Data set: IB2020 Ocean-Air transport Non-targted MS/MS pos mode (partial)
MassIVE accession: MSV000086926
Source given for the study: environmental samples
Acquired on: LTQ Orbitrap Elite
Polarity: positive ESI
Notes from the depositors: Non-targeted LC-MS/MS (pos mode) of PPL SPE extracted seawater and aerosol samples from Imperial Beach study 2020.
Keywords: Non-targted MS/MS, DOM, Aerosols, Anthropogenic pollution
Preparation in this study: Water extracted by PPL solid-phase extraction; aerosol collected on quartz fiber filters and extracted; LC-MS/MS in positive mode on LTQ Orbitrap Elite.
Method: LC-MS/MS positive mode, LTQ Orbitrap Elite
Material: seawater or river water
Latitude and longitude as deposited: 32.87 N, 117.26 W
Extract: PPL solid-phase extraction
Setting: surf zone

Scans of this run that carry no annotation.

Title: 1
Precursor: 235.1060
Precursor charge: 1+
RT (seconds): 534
Mass	Relative intensity
235.1054	100
151.0385	47
111.0531	18

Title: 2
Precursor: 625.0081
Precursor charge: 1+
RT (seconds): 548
Mass	Relative intensity
529.0175	100
396.9912	70
394.9934	65
625.0054	45
500.9865	29
152.9999	19
465.1235	18
463.1250	17
243.0007	17
244.9988	15

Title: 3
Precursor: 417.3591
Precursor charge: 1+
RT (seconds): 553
Mass	Relative intensity
284.2848	100
283.2817	59
282.2784	37
417.3559	6

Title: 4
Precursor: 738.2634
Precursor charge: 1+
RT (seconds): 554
Mass	Relative intensity
574.3716	100
575.3749	41
576.3871	32
577.3909	12
132.1014	7
400.2312	6
440.2625	5
610.3473	4
480.2931	4
738.2568	4

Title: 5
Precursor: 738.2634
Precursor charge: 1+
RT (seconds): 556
Mass	Relative intensity
574.3713	100
575.3745	35
576.3870	30
577.3899	9
400.2319	9
440.2619	5
610.3488	4

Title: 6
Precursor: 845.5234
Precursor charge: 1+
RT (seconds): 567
Mass	Relative intensity
845.5208	100
845.6625	3

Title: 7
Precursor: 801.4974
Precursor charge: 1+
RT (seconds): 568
Mass	Relative intensity
801.4940	100

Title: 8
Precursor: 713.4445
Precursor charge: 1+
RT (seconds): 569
Mass	Relative intensity
713.4422	100

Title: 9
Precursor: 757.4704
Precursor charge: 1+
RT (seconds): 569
Mass	Relative intensity
757.4686	100
757.6393	3

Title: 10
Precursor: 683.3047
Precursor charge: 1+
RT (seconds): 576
Mass	Relative intensity
683.3027	100
563.3547	2
345.0591	1
564.3594	1

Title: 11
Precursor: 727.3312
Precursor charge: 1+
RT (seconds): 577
Mass	Relative intensity
727.3284	100
607.3793	1
608.3810	1

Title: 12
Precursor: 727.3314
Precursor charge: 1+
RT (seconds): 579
Mass	Relative intensity
727.3282	100
607.3782	1

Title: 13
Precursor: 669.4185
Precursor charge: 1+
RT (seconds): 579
Mass	Relative intensity
669.4167	100

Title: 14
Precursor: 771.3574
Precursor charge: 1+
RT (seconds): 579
Mass	Relative intensity
771.3542	100
651.4055	1
652.4042	1
345.0577	1

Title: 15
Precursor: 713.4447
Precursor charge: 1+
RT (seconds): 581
Mass	Relative intensity
713.4426	100

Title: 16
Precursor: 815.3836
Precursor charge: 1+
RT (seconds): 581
Mass	Relative intensity
815.3808	100
695.4322	1
696.4351	1
345.0585	1

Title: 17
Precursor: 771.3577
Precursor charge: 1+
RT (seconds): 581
Mass	Relative intensity
771.3541	100
651.4047	2
652.4038	1

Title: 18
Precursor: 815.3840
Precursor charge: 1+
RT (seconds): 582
Mass	Relative intensity
815.3799	100
695.4274	1
696.4251	1

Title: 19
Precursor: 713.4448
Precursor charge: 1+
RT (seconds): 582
Mass	Relative intensity
713.4420	100

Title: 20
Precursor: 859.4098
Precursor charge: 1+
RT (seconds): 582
Mass	Relative intensity
859.4062	100
739.4561	2
740.4526	1
389.0865	1
345.0593	1

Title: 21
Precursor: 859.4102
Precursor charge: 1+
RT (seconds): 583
Mass	Relative intensity
859.4059	100
739.4500	1
740.4532	1

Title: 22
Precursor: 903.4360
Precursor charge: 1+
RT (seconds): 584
Mass	Relative intensity
903.4316	100
784.4775	1
783.4677	1
557.6226	1
154.8678	1
757.3723	1
207.8988	1
337.8555	1
882.4330	1
378.3415	1

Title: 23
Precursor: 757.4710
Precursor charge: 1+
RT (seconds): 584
Mass	Relative intensity
757.4676	100

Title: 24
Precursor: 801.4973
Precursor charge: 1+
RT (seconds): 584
Mass	Relative intensity
801.4941	100
801.6804	3
801.6219	3

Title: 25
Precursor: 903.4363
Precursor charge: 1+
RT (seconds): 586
Mass	Relative intensity
184.0718	100
670.3998	85
186.1333	59
676.0891	57
846.2256	57
209.8349	55
111.1225	54
359.3276	54
687.3036	54
88.0481	52

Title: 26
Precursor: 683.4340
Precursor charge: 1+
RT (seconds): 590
Mass	Relative intensity
683.4310	100

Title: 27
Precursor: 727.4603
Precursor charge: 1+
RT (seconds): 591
Mass	Relative intensity
727.4566	100
727.6176	3

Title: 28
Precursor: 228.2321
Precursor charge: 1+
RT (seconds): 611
Mass	Relative intensity
228.2313	100
60.0440	1
175.1472	1

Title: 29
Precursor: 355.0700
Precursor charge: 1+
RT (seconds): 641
Mass	Relative intensity
91.0570	100
285.0089	79
303.0192	50
286.9901	28
268.9767	27
114.0725	22

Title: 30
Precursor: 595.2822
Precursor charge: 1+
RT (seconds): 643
Mass	Relative intensity
595.2791	100
535.2537	15
133.1006	10
165.0904	7
109.0998	7
151.9305	7
147.0801	6
93.0204	5
241.2458	5
215.7929	5

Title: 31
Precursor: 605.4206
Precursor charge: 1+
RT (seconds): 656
Mass	Relative intensity
545.2525	100
573.2470	22
605.4207	14
257.1892	6
215.1780	5
459.2160	4
239.1782	4

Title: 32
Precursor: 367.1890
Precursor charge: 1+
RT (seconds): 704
Mass	Relative intensity
142.9381	100
367.1877	96
160.9486	5

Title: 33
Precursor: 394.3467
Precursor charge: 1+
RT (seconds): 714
Mass	Relative intensity
118.9062	100
150.1716	82
72.9865	82
151.8844	82
205.9335	80
102.0214	79

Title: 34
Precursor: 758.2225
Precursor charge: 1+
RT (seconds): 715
Mass	Relative intensity
299.0603	100
359.0258	81
167.0552	39
355.0673	29
239.0940	28
225.0417	20
344.9733	17
281.0475	16
415.0349	14
149.0446	10

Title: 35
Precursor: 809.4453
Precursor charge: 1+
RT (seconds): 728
Mass	Relative intensity
555.2183	100
809.4412	68
581.2346	52
270.9849	15
299.1944	10
329.0265	10
556.2220	7
273.1796	6
582.2379	5

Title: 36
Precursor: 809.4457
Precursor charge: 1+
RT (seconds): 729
Mass	Relative intensity
555.2194	100
809.4427	85
581.2346	54
270.9850	15
556.2217	10
299.1947	9
329.0280	6
273.1798	5
582.2361	5

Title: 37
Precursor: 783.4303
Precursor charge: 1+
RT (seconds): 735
Mass	Relative intensity
555.2191	100
783.4271	45
556.2225	21
270.9852	11
273.1794	10
329.0264	5

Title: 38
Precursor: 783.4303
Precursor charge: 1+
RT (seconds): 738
Mass	Relative intensity
555.2194	100
783.4271	49
270.9853	10
556.2239	9
273.1799	8
329.0264	4

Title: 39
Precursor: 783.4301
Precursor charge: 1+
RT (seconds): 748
Mass	Relative intensity
555.2191	100
783.4273	49
270.9845	10
273.1792	8
329.0262	5

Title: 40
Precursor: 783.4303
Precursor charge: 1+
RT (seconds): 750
Mass	Relative intensity
555.2191	100
783.4267	48
270.9856	11
273.1791	9
329.0272	5

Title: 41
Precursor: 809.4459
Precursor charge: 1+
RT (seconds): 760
Mass	Relative intensity
555.2192	100
809.4412	78
581.2347	76
270.9846	17
299.1940	11
329.0260	11
273.1775	10
288.9937	4

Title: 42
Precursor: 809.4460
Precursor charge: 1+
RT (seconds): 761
Mass	Relative intensity
555.2183	100
581.2338	87
809.4420	82
270.9850	21
329.0245	10
299.1937	10
273.1790	9

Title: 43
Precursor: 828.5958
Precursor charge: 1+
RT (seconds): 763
Mass	Relative intensity
828.5912	100
400.3169	16
184.0716	11
494.2990	4
450.1981	3
668.1315	3
93.0543	3
397.2931	3
105.9698	3
561.4871	3

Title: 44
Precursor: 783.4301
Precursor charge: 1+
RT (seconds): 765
Mass	Relative intensity
555.2186	100
783.4261	53
285.2413	12
270.9845	11
286.2449	8
273.1790	8
312.2631	5
311.2602	5
329.0256	4

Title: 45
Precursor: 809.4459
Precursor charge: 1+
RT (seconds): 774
Mass	Relative intensity
555.2184	100
809.4407	95
581.2342	81
270.9852	18
299.1936	11
329.0269	10
273.1781	9

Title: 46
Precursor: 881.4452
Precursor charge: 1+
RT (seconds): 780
Mass	Relative intensity
603.2189	100
605.2338	70
881.4420	61
270.9854	23
323.1947	15
329.0266	15
321.1788	13
604.2175	6
288.9967	5

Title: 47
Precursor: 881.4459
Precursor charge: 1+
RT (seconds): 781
Mass	Relative intensity
603.2180	100
605.2337	71
881.4407	50
270.9846	29
329.0263	20
323.1943	18
604.2213	15
321.1783	14
606.2374	11
288.9950	5

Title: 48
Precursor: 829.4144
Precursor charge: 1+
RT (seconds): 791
Mass	Relative intensity
555.2184	100
829.4106	25
601.2030	16
319.1626	13
329.0262	12
270.9845	10

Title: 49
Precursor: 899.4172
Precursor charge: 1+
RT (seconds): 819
Mass	Relative intensity
831.4258	100
555.2189	70
603.2163	50
270.9870	10
345.0224	8
311.9525	8
183.9165	6
590.8059	6
239.0466	6
853.9738	6

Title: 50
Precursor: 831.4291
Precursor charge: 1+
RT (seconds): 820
Mass	Relative intensity
555.2186	100
603.2186	60
831.4263	55
270.9850	24
556.2216	24
604.2213	18
329.0269	14
321.1791	12
273.1797	11
299.0604	5

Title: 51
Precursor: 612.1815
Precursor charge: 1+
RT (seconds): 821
Mass	Relative intensity
357.0667	100
239.0942	68
355.0686	61
91.0568	53
299.0607	45
301.0585	40
356.0688	39
167.0547	36
241.0910	31
285.0081	28

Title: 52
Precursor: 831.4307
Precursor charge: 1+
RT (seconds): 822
Mass	Relative intensity
555.2183	100
831.4258	70
603.2181	64
270.9846	23
556.2218	23
604.2215	16
329.0265	12
321.1787	12
273.1789	11
288.9951	5

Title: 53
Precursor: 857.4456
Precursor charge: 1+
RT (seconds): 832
Mass	Relative intensity
555.2185	100
857.4406	46
629.2315	19
270.9851	14
347.1948	11
329.0268	9
273.1800	6
581.2265	4

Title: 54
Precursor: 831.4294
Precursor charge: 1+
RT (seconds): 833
Mass	Relative intensity
555.2183	100
831.4256	82
603.2177	67
270.9856	18
329.0247	10
321.1772	9
273.1792	7

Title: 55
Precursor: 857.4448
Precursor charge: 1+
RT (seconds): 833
Mass	Relative intensity
555.2183	100
857.4435	43
629.2340	23
270.9845	13
347.1953	9
329.0253	9
581.2272	5
273.1800	5

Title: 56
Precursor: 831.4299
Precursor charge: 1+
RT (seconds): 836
Mass	Relative intensity
555.2186	100
603.2186	63
831.4258	62
556.2223	26
270.9850	24
604.2221	18
321.1787	13
329.0267	13
273.1789	10
288.9955	5

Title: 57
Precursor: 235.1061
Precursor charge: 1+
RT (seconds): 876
Mass	Relative intensity
235.1051	100
151.0386	46
111.0532	16
179.1058	5
217.1217	4
175.1112	4
217.0852	3
175.0748	3
207.0529	3
189.1264	2

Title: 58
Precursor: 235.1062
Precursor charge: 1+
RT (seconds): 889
Mass	Relative intensity
235.1060	100
151.0385	46
111.0531	18
217.1213	6
207.0540	6
179.1054	5
175.1120	4
175.0753	4
189.1270	3
217.0864	3

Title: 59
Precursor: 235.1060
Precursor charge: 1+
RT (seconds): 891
Mass	Relative intensity
235.1054	100
151.0384	45
111.0531	15
217.1206	4
179.1062	4
175.1117	4
207.0521	4
189.1264	4
175.0755	4
217.0853	3

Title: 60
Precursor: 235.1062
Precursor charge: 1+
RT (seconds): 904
Mass	Relative intensity
235.1044	100
151.0385	54
111.0532	17
217.1217	5
189.0907	5
179.1053	4
189.1260	4
175.1117	4
207.1002	3
175.0740	3
